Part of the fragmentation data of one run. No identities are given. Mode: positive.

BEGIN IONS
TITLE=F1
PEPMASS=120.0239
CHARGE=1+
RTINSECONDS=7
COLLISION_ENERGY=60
97.008 100
120.024 37
78.998 23
84.960 9
60.987 7
56.966 4
END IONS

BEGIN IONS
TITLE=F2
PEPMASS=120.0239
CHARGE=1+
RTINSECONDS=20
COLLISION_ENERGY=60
97.008 100
120.024 37
78.998 21
60.987 7
84.960 5
END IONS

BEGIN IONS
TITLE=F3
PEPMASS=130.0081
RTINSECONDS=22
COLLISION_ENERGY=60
97.008 100
71.930 74
72.938 41
125.961 41
107.951 33
70.943 30
89.940 21
78.998 21
120.024 15
90.948 14
88.953 13
55.935 11
56.936 8
60.987 7
END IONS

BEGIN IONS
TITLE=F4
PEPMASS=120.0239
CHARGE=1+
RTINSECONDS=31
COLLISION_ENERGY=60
97.008 100
120.024 35
78.998 24
60.987 9
84.960 5
END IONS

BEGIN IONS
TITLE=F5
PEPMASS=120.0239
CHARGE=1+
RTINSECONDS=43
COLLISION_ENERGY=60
97.008 100
120.024 36
78.998 22
60.987 7
84.960 5
END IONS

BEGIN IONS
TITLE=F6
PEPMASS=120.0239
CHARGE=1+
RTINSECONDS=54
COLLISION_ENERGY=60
97.008 100
120.024 39
78.998 21
60.987 6
84.960 6
END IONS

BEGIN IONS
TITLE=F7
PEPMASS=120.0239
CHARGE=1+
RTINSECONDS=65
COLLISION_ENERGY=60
97.008 100
120.024 37
78.998 24
102.022 8
60.987 8
84.960 8
56.966 4
END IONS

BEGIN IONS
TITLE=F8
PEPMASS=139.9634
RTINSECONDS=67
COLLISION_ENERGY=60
100.025 100
57.936 53
70.943 52
116.972 47
54.948 44
116.966 41
118.035 35
111.969 33
67.936 29
80.946 19
88.953 18
129.979 14
55.946 13
121.994 10
END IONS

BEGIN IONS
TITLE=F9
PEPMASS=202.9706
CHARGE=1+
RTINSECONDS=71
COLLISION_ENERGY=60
136.996 100
164.991 97
155.007 58
192.987 44
146.981 8
118.986 5
136.000 4
105.004 4
134.998 4
86.993 4
END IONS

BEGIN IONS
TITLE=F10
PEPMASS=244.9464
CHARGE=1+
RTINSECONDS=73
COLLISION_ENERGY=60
136.996 100
164.991 89
221.983 78
137.997 74
165.992 70
220.982 70
155.007 61
221.931 51
156.008 44
192.987 44
193.988 32
55.935 30
162.994 25
181.935 22
END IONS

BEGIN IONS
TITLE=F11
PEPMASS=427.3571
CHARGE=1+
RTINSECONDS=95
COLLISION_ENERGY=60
348.235 100
177.741 80
89.855 79
91.055 77
393.131 75
284.418 74
64.783 63
END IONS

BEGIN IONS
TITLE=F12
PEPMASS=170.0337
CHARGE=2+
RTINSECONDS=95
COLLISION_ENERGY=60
56.966 100
107.960 100
98.976 75
73.029 68
128.986 54
55.935 53
116.986 51
146.997 50
57.034 43
110.976 33
128.951 26
104.013 26
146.961 23
140.023 22
END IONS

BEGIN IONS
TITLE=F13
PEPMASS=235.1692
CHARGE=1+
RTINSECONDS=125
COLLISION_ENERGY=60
57.071 100
235.169 96
72.938 65
113.963 26
90.948 19
179.106 17
55.935 15
56.966 11
131.975 8
181.839 8
138.066 8
137.153 7
END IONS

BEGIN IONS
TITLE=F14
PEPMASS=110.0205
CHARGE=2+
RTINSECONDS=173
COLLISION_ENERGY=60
87.005 100
113.964 71
131.974 30
96.010 19
72.938 18
90.948 11
88.005 9
97.010 8
115.964 8
98.513 7
87.506 5
77.999 5
END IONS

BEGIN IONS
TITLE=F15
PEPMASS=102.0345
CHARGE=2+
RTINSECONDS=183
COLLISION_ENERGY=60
56.966 100
67.511 26
79.019 22
76.516 22
88.024 19
97.008 13
58.066 8
58.505 6
END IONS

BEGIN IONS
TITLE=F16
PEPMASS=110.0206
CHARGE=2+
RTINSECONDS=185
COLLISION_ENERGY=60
87.005 100
113.964 74
131.974 30
96.010 20
72.938 19
90.948 10
87.506 5
98.513 5
77.999 4
END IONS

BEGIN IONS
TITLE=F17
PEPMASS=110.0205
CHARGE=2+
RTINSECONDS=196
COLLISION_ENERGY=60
87.005 100
113.964 57
96.010 27
131.974 26
72.938 12
98.513 7
87.506 6
90.948 5
78.000 4
END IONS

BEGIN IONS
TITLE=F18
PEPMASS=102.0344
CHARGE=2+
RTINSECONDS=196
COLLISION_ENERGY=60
56.966 100
67.511 28
76.516 20
79.019 20
88.024 19
58.066 7
97.008 7
58.505 4
END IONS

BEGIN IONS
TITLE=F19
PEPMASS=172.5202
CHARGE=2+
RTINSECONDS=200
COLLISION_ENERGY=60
148.977 100
148.039 95
72.938 89
113.964 68
71.930 66
107.951 61
130.967 54
90.904 49
89.941 48
162.056 47
125.961 41
161.047 33
131.974 32
109.969 31
END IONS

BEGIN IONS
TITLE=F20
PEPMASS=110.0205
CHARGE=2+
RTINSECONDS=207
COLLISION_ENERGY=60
87.005 100
113.964 79
131.974 30
96.010 21
72.938 18
90.948 12
98.512 6
87.506 5
77.999 5
END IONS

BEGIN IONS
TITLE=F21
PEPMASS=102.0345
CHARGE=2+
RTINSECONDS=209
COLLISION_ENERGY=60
56.966 100
67.511 27
76.516 24
88.024 23
79.019 18
58.066 8
58.505 8
61.040 3
END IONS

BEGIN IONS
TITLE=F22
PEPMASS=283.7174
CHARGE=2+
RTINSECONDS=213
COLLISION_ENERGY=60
114.092 100
96.081 21
69.071 21
79.055 20
55.055 7
113.108 7
209.165 6
84.082 5
115.095 5
67.055 5
322.248 4
97.065 3
END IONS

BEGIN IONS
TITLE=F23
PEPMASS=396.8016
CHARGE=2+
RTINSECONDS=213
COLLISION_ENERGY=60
114.092 100
96.081 22
69.071 16
79.055 10
113.108 9
209.165 7
115.095 5
END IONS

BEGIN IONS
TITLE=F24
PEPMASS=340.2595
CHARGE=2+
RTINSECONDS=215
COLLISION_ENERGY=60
114.092 100
96.081 21
69.071 16
79.055 12
113.108 7
209.165 5
115.095 5
55.055 3
END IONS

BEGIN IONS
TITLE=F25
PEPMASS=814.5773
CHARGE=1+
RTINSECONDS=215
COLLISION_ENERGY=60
814.577 100
532.042 3
608.319 2
641.662 2
63.940 2
END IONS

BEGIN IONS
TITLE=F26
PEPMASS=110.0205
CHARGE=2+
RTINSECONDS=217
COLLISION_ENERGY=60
87.005 100
113.964 77
131.974 31
96.010 23
72.938 22
90.948 9
98.513 7
87.506 5
78.000 3
END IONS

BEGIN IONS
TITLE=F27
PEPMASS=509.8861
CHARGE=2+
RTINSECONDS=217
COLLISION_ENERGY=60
114.092 100
96.081 26
209.165 14
79.055 12
113.108 10
228.159 7
115.095 5
322.249 4
341.242 4
226.191 4
227.175 3
END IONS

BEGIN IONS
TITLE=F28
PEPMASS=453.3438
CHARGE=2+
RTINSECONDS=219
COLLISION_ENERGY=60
114.092 100
96.081 25
69.071 17
79.055 11
209.165 10
113.108 9
228.159 6
110.072 5
115.095 5
322.248 3
97.065 3
435.334 3
226.191 3
END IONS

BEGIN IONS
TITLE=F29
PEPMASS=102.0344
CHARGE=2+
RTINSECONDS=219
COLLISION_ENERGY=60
56.966 100
67.511 26
76.516 21
88.024 19
79.019 17
58.066 9
58.505 6
END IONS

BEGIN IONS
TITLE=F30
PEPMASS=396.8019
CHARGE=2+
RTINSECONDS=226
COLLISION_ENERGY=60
70.066 100
114.092 68
88.076 41
67.055 28
79.055 25
91.055 22
69.071 18
81.071 17
379.296 16
87.092 15
105.103 15
96.081 14
72.082 12
93.070 10
END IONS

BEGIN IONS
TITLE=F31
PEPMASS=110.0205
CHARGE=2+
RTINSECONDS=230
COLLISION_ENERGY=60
87.005 100
113.964 73
131.974 28
96.010 22
72.938 18
90.948 9
98.513 9
87.506 4
88.005 3
77.999 3
END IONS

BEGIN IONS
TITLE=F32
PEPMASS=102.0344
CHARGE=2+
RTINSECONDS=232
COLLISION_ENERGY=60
56.966 100
67.511 24
76.516 23
88.024 20
79.019 19
58.066 8
58.505 5
END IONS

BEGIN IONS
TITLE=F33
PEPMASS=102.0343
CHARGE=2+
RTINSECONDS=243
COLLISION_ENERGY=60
56.966 100
76.516 24
67.511 23
88.024 21
79.019 18
58.066 8
58.505 5
61.040 3
85.521 3
END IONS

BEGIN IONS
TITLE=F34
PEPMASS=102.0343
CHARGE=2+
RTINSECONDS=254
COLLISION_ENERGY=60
56.966 100
67.511 26
88.024 21
79.019 19
76.516 17
58.066 9
58.505 5
END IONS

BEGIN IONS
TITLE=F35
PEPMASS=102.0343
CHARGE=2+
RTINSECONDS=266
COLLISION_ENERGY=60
56.966 100
67.511 23
88.024 22
76.516 21
79.019 18
58.066 12
58.505 4
61.040 4
END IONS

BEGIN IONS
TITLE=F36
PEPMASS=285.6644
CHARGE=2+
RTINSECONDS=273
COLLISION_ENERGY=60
56.966 100
224.124 24
81.071 17
215.120 17
233.130 15
67.055 15
105.070 15
79.055 11
93.070 10
206.114 9
95.086 8
224.626 8
119.086 8
91.055 7
END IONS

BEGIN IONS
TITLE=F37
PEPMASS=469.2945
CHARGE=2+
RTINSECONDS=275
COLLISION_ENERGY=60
447.242 100
429.230 82
81.071 79
105.070 74
91.055 58
93.070 53
355.263 52
95.086 51
119.086 49
79.055 44
107.086 42
465.253 42
159.117 41
67.055 40
END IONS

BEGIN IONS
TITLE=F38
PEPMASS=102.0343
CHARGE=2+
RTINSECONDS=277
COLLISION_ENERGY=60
56.966 100
67.511 27
88.024 25
79.019 23
76.516 20
58.066 14
58.505 7
61.040 6
60.045 5
END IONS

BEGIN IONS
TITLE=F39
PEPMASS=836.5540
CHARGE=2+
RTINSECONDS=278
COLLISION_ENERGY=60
632.412 100
447.242 60
429.231 57
355.263 39
632.914 39
411.220 36
465.253 26
819.505 21
855.529 19
119.086 13
159.117 13
652.925 12
399.222 10
393.210 10
END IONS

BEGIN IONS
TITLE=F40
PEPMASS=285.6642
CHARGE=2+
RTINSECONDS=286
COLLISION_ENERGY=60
56.966 100
240.232 43
224.124 27
81.071 26
57.071 26
95.086 23
233.130 20
93.070 17
67.055 17
105.070 16
92.305 15
55.055 14
215.118 12
206.113 11
END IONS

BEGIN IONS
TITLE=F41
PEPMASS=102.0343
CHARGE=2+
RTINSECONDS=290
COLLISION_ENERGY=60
56.966 100
76.516 23
67.511 21
88.024 19
79.019 15
58.066 11
61.040 3
58.505 3
END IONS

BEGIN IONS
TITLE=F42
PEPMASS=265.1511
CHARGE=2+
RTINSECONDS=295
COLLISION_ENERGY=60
56.966 100
81.070 53
67.055 52
151.075 44
55.055 35
91.055 34
93.071 28
79.055 16
87.045 16
105.070 14
107.086 12
95.086 12
57.071 11
233.129 11
END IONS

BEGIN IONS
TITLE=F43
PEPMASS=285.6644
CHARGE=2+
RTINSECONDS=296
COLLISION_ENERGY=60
56.966 100
224.125 28
81.071 19
215.119 19
233.130 16
95.086 15
105.070 14
91.055 14
67.055 14
57.071 11
224.626 11
93.070 11
79.055 10
92.304 10
END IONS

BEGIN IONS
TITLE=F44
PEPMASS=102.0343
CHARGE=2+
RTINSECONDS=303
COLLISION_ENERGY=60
56.966 100
67.511 26
88.024 23
76.516 23
79.019 21
58.066 11
58.505 5
61.040 3
END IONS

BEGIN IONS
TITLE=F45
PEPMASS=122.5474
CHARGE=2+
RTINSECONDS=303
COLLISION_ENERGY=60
56.966 100
79.019 65
88.024 46
67.511 30
76.516 18
90.526 9
70.013 8
58.505 8
99.532 5
79.520 3
107.073 3
END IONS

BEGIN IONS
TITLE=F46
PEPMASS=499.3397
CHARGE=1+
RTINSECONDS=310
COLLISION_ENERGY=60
499.342 100
105.071 4
67.055 4
405.088 4
79.055 4
367.152 3
91.055 3
129.112 3
55.055 3
76.025 3
69.070 3
69.932 3
68.921 3
END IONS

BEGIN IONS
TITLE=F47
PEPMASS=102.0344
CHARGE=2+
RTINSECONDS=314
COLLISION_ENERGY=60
56.966 100
67.511 28
88.024 21
76.516 21
79.019 17
58.066 13
58.505 7
97.029 4
END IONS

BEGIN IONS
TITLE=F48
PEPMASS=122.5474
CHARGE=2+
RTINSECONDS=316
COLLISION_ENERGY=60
56.966 100
79.019 68
88.024 49
67.511 32
76.516 19
90.526 9
58.505 9
70.013 8
99.532 5
107.073 3
END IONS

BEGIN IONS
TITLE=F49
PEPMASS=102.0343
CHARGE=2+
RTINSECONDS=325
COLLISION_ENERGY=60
56.966 100
76.516 27
88.024 23
67.511 22
79.019 17
58.066 11
58.505 5
61.040 4
92.304 4
END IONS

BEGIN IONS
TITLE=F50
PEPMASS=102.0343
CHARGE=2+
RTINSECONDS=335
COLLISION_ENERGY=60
56.966 100
67.511 23
76.516 22
88.024 19
79.019 17
58.066 13
61.041 5
58.505 5
END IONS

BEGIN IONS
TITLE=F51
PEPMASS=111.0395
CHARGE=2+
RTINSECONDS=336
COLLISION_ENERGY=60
88.005 100
97.010 89
115.964 85
116.972 34
88.503 28
133.975 28
89.003 22
98.008 17
113.964 16
117.960 15
87.506 13
55.055 11
87.005 11
99.513 6
END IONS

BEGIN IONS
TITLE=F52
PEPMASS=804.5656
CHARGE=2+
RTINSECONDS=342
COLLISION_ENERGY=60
449.258 100
431.247 83
413.236 71
357.279 39
450.261 20
432.250 17
395.227 13
414.239 13
358.282 9
161.133 9
472.274 8
135.115 8
119.084 7
411.242 7
END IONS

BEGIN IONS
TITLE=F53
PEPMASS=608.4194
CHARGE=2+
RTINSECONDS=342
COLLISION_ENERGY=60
449.259 100
431.247 80
413.236 75
357.279 48
105.070 37
91.055 34
107.086 27
135.117 27
93.070 25
95.086 24
119.086 22
161.133 21
133.101 18
121.101 16
END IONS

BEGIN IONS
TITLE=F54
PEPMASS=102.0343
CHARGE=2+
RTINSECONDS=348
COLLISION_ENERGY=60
56.966 100
67.511 23
88.024 21
76.516 20
79.019 15
58.066 14
58.505 6
61.040 3
85.521 3
END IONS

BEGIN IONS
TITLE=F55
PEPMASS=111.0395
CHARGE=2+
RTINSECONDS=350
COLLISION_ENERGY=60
97.010 100
88.005 95
115.964 87
116.972 38
88.503 33
133.975 30
89.003 21
98.008 18
113.964 18
87.005 17
117.960 15
99.513 15
55.055 14
57.936 13
END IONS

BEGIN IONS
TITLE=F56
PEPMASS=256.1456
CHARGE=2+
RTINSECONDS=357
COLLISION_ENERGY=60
56.966 100
233.130 42
224.124 39
57.071 23
215.119 22
67.055 19
363.185 12
107.086 11
224.626 10
105.070 10
233.632 10
55.055 10
345.172 9
85.065 9
END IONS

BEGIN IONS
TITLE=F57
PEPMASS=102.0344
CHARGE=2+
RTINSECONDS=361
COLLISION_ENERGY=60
56.966 100
67.511 30
76.516 25
88.024 23
79.019 22
58.066 18
58.505 6
74.097 4
61.041 3
END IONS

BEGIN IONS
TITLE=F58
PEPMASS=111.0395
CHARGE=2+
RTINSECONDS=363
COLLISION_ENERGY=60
88.005 100
97.010 98
115.964 93
116.972 32
133.975 29
88.504 26
98.007 21
117.960 20
106.015 16
87.005 16
89.003 16
113.964 16
99.513 15
57.936 14
END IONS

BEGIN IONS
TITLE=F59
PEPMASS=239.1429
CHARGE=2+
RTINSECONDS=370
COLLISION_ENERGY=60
56.966 100
225.132 46
105.070 43
91.055 42
81.071 36
67.055 36
95.086 33
79.055 28
119.085 26
55.055 25
93.071 24
107.086 20
69.071 15
109.101 15
END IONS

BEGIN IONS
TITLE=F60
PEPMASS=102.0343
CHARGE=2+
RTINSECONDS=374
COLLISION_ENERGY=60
56.966 100
67.511 28
88.024 22
76.516 21
58.066 17
79.019 14
58.505 5
61.041 5
60.045 4
74.097 4
85.521 3
END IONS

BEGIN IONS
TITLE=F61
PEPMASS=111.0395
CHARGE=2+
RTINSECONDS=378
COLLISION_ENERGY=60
88.005 100
97.010 93
115.964 91
88.504 31
116.972 30
133.975 21
89.002 20
98.008 17
55.055 14
117.960 14
99.513 13
69.071 13
113.964 13
57.936 12
END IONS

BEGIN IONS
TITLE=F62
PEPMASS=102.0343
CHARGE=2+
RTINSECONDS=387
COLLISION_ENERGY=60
56.966 100
67.511 25
88.024 23
76.516 23
79.019 21
58.066 18
58.505 5
60.045 4
61.041 4
END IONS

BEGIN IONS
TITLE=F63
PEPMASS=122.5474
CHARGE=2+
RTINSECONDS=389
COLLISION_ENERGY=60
56.966 100
79.019 66
88.024 43
67.511 31
76.516 17
90.526 10
70.013 8
58.505 8
99.532 6
END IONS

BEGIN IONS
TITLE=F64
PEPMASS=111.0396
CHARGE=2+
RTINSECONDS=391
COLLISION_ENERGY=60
97.010 100
88.005 86
115.964 84
116.972 34
88.504 27
133.975 25
98.008 16
89.002 15
117.960 14
87.506 13
87.005 10
113.964 10
106.015 10
99.513 10
END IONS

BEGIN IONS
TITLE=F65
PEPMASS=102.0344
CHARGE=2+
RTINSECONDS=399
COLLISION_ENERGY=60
56.966 100
67.511 27
88.024 24
76.516 21
58.066 20
79.019 16
58.505 8
60.045 5
92.303 4
61.040 4
END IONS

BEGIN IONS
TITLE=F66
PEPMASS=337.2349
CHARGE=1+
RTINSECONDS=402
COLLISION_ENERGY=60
337.234 100
91.055 10
67.055 7
81.071 6
55.055 6
119.086 5
79.055 5
93.070 4
105.070 4
95.086 4
56.966 4
145.102 4
143.086 3
332.297 3
END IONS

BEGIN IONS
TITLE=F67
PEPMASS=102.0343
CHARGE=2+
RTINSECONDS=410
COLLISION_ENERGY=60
56.966 100
67.511 21
58.066 20
88.024 18
76.516 18
79.019 15
58.505 6
61.040 5
60.045 4
97.029 3
END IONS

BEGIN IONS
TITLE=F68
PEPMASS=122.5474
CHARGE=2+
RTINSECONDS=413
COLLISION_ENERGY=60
56.966 100
79.019 65
88.024 45
67.511 31
76.516 17
90.526 9
70.013 9
58.505 8
99.532 6
END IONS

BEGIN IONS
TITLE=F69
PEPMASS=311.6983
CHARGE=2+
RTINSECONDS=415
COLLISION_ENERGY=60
56.966 100
93.070 30
95.086 29
67.055 28
81.071 26
55.055 25
105.070 19
109.102 19
57.071 18
121.101 18
107.086 16
79.055 16
91.055 16
288.683 16
END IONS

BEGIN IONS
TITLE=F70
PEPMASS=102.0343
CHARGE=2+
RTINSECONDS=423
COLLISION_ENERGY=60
56.966 100
58.066 31
88.024 24
76.516 23
67.511 23
79.019 21
58.505 7
60.045 7
61.040 6
END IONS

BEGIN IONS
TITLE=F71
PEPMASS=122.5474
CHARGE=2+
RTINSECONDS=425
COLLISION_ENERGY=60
56.966 100
79.019 64
88.024 46
67.511 30
76.516 18
90.526 10
70.013 8
58.505 8
99.532 6
END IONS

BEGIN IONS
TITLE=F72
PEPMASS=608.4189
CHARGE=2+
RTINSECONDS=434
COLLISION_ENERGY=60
413.237 100
431.247 86
357.279 71
449.257 58
105.070 28
93.071 24
91.055 22
107.086 21
95.086 20
823.535 18
119.086 18
395.225 18
414.239 17
133.101 15
END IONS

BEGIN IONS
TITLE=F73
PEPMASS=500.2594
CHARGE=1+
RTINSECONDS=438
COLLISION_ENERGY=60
107.967 100
415.283 16
437.265 8
END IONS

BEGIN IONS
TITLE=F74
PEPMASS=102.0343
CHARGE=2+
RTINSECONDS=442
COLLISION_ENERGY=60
56.966 100
58.066 32
67.511 24
76.516 22
88.024 18
79.018 17
60.045 6
74.097 5
92.304 5
61.041 5
58.505 4
END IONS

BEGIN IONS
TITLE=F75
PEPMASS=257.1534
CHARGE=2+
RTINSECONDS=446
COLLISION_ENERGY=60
60.082 100
81.071 61
56.966 49
57.071 49
95.086 42
91.055 39
67.055 37
105.070 32
79.055 30
93.071 30
225.132 29
55.055 26
119.086 24
109.101 23
END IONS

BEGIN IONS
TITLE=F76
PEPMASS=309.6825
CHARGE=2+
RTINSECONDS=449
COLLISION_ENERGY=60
56.966 100
286.666 28
248.142 22
93.071 22
119.086 20
67.055 20
81.071 20
55.055 19
91.055 17
105.070 17
95.086 14
107.086 14
79.055 13
121.101 13
END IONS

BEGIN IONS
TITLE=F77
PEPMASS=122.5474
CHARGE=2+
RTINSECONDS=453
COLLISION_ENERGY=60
56.966 100
79.019 65
88.024 49
67.511 31
76.516 18
90.526 10
70.013 9
58.505 7
99.532 6
79.520 3
END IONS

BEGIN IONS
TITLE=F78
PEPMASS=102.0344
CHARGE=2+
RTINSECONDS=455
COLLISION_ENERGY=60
56.966 100
58.066 31
67.511 25
76.516 22
88.024 18
79.019 15
60.045 8
61.040 6
92.303 5
74.097 5
58.505 5
85.521 4
END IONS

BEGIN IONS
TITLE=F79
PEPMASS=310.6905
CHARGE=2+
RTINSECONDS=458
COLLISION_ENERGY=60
56.966 100
287.674 85
81.071 31
67.055 29
276.166 28
288.176 26
95.086 25
93.070 22
55.055 21
79.055 19
107.086 18
105.070 17
119.086 16
109.101 15
END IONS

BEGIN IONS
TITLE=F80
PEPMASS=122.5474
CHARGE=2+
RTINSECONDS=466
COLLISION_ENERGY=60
56.966 100
79.019 68
88.024 51
67.511 31
76.516 18
90.526 10
58.505 9
70.013 9
99.532 6
79.520 3
END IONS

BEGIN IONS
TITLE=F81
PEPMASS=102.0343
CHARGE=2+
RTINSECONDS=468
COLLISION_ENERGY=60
56.966 100
58.066 36
76.516 24
67.511 22
88.024 22
79.018 17
61.040 8
74.097 7
60.045 6
END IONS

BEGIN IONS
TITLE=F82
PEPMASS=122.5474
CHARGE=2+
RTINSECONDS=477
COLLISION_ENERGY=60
56.966 100
79.019 77
88.024 56
67.511 31
76.516 16
90.526 13
70.013 10
58.505 8
99.532 8
79.520 4
END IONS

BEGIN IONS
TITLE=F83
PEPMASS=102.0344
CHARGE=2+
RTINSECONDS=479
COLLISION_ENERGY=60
56.966 100
58.066 45
67.511 23
79.019 20
76.516 20
88.024 19
74.097 8
60.045 8
61.041 7
92.305 7
END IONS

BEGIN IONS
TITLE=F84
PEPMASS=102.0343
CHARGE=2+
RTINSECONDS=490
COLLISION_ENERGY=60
56.966 100
58.066 66
76.516 24
67.511 23
88.024 21
79.018 19
74.097 12
60.045 11
61.040 7
END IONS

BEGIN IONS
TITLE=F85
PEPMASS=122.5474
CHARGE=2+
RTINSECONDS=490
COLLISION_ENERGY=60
56.966 100
79.019 64
88.024 50
67.511 29
76.516 20
90.526 10
70.013 8
58.505 8
99.532 6
107.073 4
END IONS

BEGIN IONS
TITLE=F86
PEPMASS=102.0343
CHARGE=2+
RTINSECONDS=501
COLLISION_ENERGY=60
56.966 100
58.066 85
76.516 25
67.511 25
88.024 19
74.097 17
79.018 17
60.045 14
61.040 12
58.505 4
END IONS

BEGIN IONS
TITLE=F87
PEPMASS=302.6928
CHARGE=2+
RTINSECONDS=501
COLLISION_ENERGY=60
56.966 100
81.071 34
93.070 33
73.029 30
105.070 30
55.055 28
250.159 27
91.055 26
69.071 23
67.055 23
79.055 23
107.086 12
57.071 12
259.164 12
END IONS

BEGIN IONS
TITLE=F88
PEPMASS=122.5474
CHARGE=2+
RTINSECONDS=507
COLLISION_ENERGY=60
56.966 100
79.019 63
88.024 53
67.511 29
76.516 20
90.526 10
70.013 8
58.505 8
99.532 7
107.073 5
81.071 5
97.029 4
END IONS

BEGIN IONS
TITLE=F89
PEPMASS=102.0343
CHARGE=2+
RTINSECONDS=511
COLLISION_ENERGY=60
56.966 100
58.066 92
67.511 25
76.516 23
79.019 21
88.024 21
74.097 20
61.040 19
60.045 16
74.061 4
61.049 4
58.505 4
END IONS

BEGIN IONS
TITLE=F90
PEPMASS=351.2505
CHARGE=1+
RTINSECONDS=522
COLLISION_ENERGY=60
351.249 100
67.055 10
81.070 10
252.926 8
129.900 7
143.988 7
69.071 7
113.941 7
END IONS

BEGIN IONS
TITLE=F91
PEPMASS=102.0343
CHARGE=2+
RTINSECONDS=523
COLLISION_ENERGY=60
58.066 100
56.966 70
74.097 19
60.045 18
88.024 15
61.040 15
76.516 14
67.511 13
79.019 11
61.049 6
58.505 4
56.050 4
92.303 4
END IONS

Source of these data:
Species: Rattus norvegicus
Acquired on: Thermo Q Exactive Orbitrap
Run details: time: 2 weeks; health: CCl4-induced liver fibrosis; treatment: Rhododendron molle extract; material: feces; chromatography: Reversed phase; ACQUITY UPLC HSS T3 (100 x 2.1mm, 1.8um)
Study: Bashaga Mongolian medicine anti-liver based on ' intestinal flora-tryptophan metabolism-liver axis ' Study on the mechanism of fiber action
